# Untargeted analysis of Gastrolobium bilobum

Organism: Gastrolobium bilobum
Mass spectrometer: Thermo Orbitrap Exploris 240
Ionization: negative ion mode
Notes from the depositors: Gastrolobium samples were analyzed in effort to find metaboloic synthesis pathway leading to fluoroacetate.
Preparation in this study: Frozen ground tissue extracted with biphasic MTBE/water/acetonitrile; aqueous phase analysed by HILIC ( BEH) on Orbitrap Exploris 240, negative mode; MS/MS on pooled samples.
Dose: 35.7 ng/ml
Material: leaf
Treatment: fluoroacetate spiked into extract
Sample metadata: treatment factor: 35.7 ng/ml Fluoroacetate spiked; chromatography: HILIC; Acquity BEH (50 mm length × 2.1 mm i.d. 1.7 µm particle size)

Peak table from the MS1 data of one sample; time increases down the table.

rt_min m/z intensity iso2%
1.50 392.1198 6.9e4 -
1.50 290.9222 5.3e4 -
1.50 204.0878 2.3e5 -
1.50 267.0834 9.6e4 -
1.50 657.1499 7.0e4 -
1.50 390.1075 6.3e4 -
1.50 235.0823 2.1e5 -
1.50 363.9729 5.0e4 -
1.51 228.9998 6.5e4 -
1.51 68.9958 1.5e5 -
1.51 287.0088 8.1e4 -
1.51 173.0455 5.4e4 -
1.51 79.0176 4.8e4 -
1.51 94.9807 2.7e5 -
1.51 376.0886 2.1e5 -
1.51 309.9343 1.0e5 -
1.51 631.1263 6.1e4 -
1.51 298.0780 5.8e4 -
1.51 408.1144 4.7e4 -
1.52 656.1467 2.2e5 -
1.52 629.1276 1.8e5 -
1.52 122.0611 9.8e4 -
1.52 283.9862 6.4e4 -
1.52 311.9313 5.9e4 -
1.52 188.0353 5.5e5 -
1.52 231.9466 6.4e4 -
1.52 80.0016 5.4e4 -
1.52 531.1719 5.3e4 -
1.52 344.1199 4.8e4 -
1.52 336.8588 1.7e5 -
1.52 370.0994 9.6e4 -
1.52 343.0802 6.4e4 -
1.53 199.8868 7.2e4 -
1.53 338.8591 4.8e4 -
1.53 145.0142 4.8e4 -
1.53 401.1089 1.1e5 -
1.53 408.8230 8.4e4 -
1.53 191.9321 5.9e4 -
1.53 181.0176 4.8e5 -
1.53 197.8897 1.7e5 -
1.53 199.0378 1.3e5 -
1.53 407.1097 1.0e5 -
1.53 192.0336 4.8e4 -
1.53 386.8413 2.7e5 -
1.53 182.8967 1.2e5 -
1.53 418.0993 1.0e5 -
1.53 207.9186 8.8e4 -
1.53 209.0666 8.3e4 -
1.54 133.0506 3.4e5 -
1.54 284.0624 2.5e5 -
1.54 351.1199 1.1e5 -
1.54 178.8152 7.1e4 -
1.54 307.8555 4.9e4 -
1.54 214.8800 3.8e5 -
1.54 221.0666 1.3e5 -
1.54 188.9331 1.1e5 -
1.54 391.0802 8.6e4 -
1.54 189.9315 7.3e4 -
1.54 226.0124 6.9e4 -
1.54 189.0338 6.5e4 -
1.54 335.0597 5.3e4 -
1.54 230.1034 5.3e4 -
1.54 257.0433 2.2e5 -
1.54 259.0403 9.3e4 -
1.54 247.0724 8.5e4 -
1.54 361.0695 8.4e4 -
1.54 340.8374 1.4e5 -
1.54 157.8719 1.2e5 -
1.54 388.0885 1.1e5 -
1.54 376.8124 1.1e5 -
1.54 326.8299 6.7e4 -
1.54 371.0981 6.6e4 -
1.55 325.0779 7.7e4 -
1.55 404.8460 6.2e4 -
1.55 366.8571 5.0e4 -
1.55 133.0506 4.3e5 -
1.55 174.8649 7.7e4 -
1.55 252.0184 6.1e4 -
1.55 472.8335 5.3e4 -
1.55 144.9433 5.3e4 -
1.55 231.9375 1.5e5 -
1.55 277.1558 8.6e4 -
1.55 227.0548 8.5e4 -
1.55 202.0834 7.6e4 -
1.55 243.1713 5.4e4 -
1.56 146.9660 2.6e5 -
1.56 216.8769 1.2e5 -
1.56 173.0455 5.2e4 -
1.56 287.0018 5.1e4 -
1.56 342.8364 5.7e4 -
1.56 141.8681 1.3e5 -
1.56 136.9098 1.0e5 -
1.56 226.8012 9.1e4 -
1.56 337.8434 8.8e4 -
1.56 231.9468 8.1e4 -
1.56 387.1660 4.9e4 -
1.56 245.9843 1.5e5 -
1.57 362.9698 3.9e5 -
1.57 496.1308 1.5e5 -
1.57 267.0736 1.2e5 -
